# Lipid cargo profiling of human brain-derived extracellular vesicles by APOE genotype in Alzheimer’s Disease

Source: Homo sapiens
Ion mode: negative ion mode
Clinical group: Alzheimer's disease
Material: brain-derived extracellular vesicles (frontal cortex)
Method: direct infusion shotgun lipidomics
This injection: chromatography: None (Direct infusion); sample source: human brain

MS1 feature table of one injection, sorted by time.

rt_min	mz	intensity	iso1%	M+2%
3.54	782.548	4.0e4	-	-
3.54	721.467	3.9e4	-	-
3.54	752.557	3.8e4	-	-
3.54	756.517	3.5e4	-	-
3.55	686.858	3.1e4	-	-
3.58	715.004	6.3e4	-	-
3.58	823.566	4.9e4	-	-
3.58	698.973	4.1e4	-	-
3.58	558.956	4.0e4	-	-
3.58	854.521	4.0e4	-	-
3.59	841.536	4.0e4	-	-
3.60	688.950	3.0e4	-	-
3.62	858.929	1.0e5	-	-
3.62	949.530	8.7e4	-	-
3.62	900.527	7.3e4	-	-
3.62	922.658	7.1e4	-	-
3.62	699.981	6.9e4	66	-
3.62	860.539	6.6e4	-	-
3.62	575.948	6.3e4	-	-
3.62	703.507	5.7e4	-	-
3.62	991.918	5.6e4	-	-
3.62	799.565	5.5e4	-	-
3.62	660.449	5.3e4	94	-
3.62	561.356	5.2e4	-	-
3.62	698.604	5.1e4	-	-
3.63	842.549	7.4e4	-	-
3.63	943.804	7.0e4	-	-
3.63	853.509	6.5e4	-	-
3.63	851.639	6.3e4	-	-
3.63	793.559	5.7e4	-	-
3.63	588.956	4.0e4	-	-
3.65	888.851	4.2e4	-	-
3.66	643.448	5.4e4	-	-
3.66	986.938	5.4e4	-	-
3.66	704.961	5.2e4	-	-
3.66	859.934	5.1e4	-	-
3.66	714.301	4.4e4	-	-
3.67	933.536	1.7e5	-	-
3.67	840.575	1.6e5	71	-
3.67	809.518	1.5e5	-	-
3.67	876.625	1.5e5	-	-
3.67	904.653	1.4e5	76	-
3.67	859.534	1.3e5	-	-
3.67	711.479	1.3e5	-	-
3.67	880.499	1.3e5	-	-
3.67	728.012	1.2e5	-	-
3.67	675.941	1.2e5	-	-
3.67	958.922	1.2e5	-	-
3.67	911.565	1.1e5	51	-
3.67	862.609	1.1e5	-	-
3.67	772.550	1.1e5	-	-
3.67	676.949	1.1e5	-	-
3.67	874.609	1.0e5	-	-
3.67	914.640	9.0e4	-	-
3.67	700.501	8.9e4	-	-
3.67	806.532	8.8e4	-	-
3.67	903.609	8.5e4	-	-
3.67	698.471	8.4e4	-	-
3.67	791.557	8.4e4	-	-
3.67	643.555	8.4e4	-	-
3.67	850.648	8.1e4	-	-
3.67	814.523	7.8e4	-	-
3.67	821.518	7.6e4	-	-
3.67	798.564	7.6e4	-	-
3.67	808.511	7.5e4	-	-
3.67	866.520	7.1e4	-	-
3.67	805.503	7.1e4	-	-
3.67	696.419	7.1e4	-	-
3.67	590.952	7.0e4	-	-
3.67	674.485	6.8e4	-	-
3.67	769.572	6.7e4	-	-
3.67	710.471	6.7e4	92	-
3.67	843.596	6.6e4	-	-
3.67	799.549	6.6e4	-	-
3.67	865.575	6.4e4	-	-
3.67	719.488	6.2e4	-	-
3.67	889.581	6.2e4	-	-
3.67	552.273	5.8e4	-	-
3.67	763.511	5.7e4	-	-
3.67	935.670	5.7e4	-	-
3.67	856.537	5.4e4	-	-
3.67	637.300	5.3e4	-	-
3.67	787.569	5.2e4	-	-
3.67	743.503	4.8e4	-	-
3.67	930.636	4.8e4	-	-
3.67	941.922	4.7e4	-	-
3.68	797.534	1.5e5	52	-
3.68	714.500	1.2e5	68	-
3.68	853.579	1.2e5	-	-
3.68	898.509	9.1e4	-	-
3.68	867.522	6.9e4	-	-
3.68	844.535	6.7e4	-	-
3.68	655.334	6.4e4	-	-
3.68	723.498	6.3e4	-	-
3.68	752.559	6.2e4	-	-
3.68	630.551	5.5e4	-	-
3.68	752.850	5.4e4	-	-
3.68	799.587	4.2e4	-	-
3.69	971.944	5.5e4	-	-
3.71	770.937	4.0e4	-	-
3.72	704.945	4.0e4	-	-
3.72	841.537	3.9e4	-	-
3.72	904.653	9.2e4	-	-
3.72	580.964	6.3e4	-	-
3.72	808.527	6.1e4	-	-
3.72	868.564	4.6e4	-	-
3.76	792.554	1.1e5	-	-
3.76	698.471	7.2e4	-	-
3.76	776.437	6.9e4	-	-
3.76	594.379	5.4e4	-	-
3.76	581.295	5.4e4	-	-
3.76	610.452	5.3e4	-	-
3.76	796.515	4.7e4	-	-
3.76	875.678	4.3e4	-	-
3.77	808.511	5.6e4	-	-
3.77	558.315	5.0e4	-	-
3.77	819.552	4.8e4	-	-
3.77	876.589	4.6e4	-	-
3.78	554.954	6.8e4	-	-
3.78	630.551	5.5e4	-	-
3.78	780.517	4.7e4	-	-
3.78	880.612	4.2e4	-	-
3.79	854.521	4.0e4	-	-
3.79	588.956	3.5e4	-	-
3.80	574.497	6.0e4	-	-
3.80	846.622	5.2e4	-	-
3.80	888.851	3.5e4	-	-
3.82	806.570	3.6e4	-	-
3.84	796.599	8.0e4	-	-
3.84	698.604	6.4e4	-	-
3.84	799.565	5.0e4	-	-
3.84	889.579	4.8e4	-	-
3.84	822.633	4.6e4	-	-
3.85	943.804	5.8e4	-	-
3.85	752.559	7.0e4	-	-
3.85	954.928	6.2e4	-	-
3.85	729.564	5.6e4	-	-
3.85	808.527	5.5e4	-	-
3.85	641.353	5.3e4	-	-
3.85	918.544	4.9e4	-	-
3.85	661.547	4.7e4	-	-
3.87	627.532	6.7e4	-	-
3.87	653.492	6.5e4	-	-
3.87	858.929	6.1e4	-	-
3.87	834.950	6.1e4	-	-
3.87	578.275	5.6e4	-	-
3.87	704.945	4.7e4	-	-
3.87	986.918	4.3e4	-	-
3.88	904.653	1.3e5	-	-
3.88	798.562	1.2e5	-	-
3.88	780.569	1.1e5	-	-
3.88	877.629	1.0e5	-	-
3.88	877.674	8.3e4	-	-
3.88	752.850	6.8e4	-	-
3.88	836.620	6.7e4	-	-
3.88	698.973	6.1e4	-	-
3.88	798.534	5.9e4	-	-
3.88	580.964	5.7e4	-	-
3.88	823.532	5.5e4	-	-
3.88	810.946	5.4e4	-	-
3.88	902.547	5.4e4	-	-
3.88	903.609	5.3e4	-	-
3.88	624.954	5.2e4	-	-
3.88	671.595	5.2e4	-	-
3.88	659.520	5.0e4	-	-
3.89	674.485	5.9e4	-	-
3.89	710.952	4.4e4	-	-
3.92	669.579	4.8e4	-	-
3.92	706.439	3.9e4	-	-
3.92	799.550	3.9e4	-	-
3.92	592.362	4.0e4	-	-
3.93	794.950	3.3e4	-	-
3.94	819.553	3.4e4	-	-
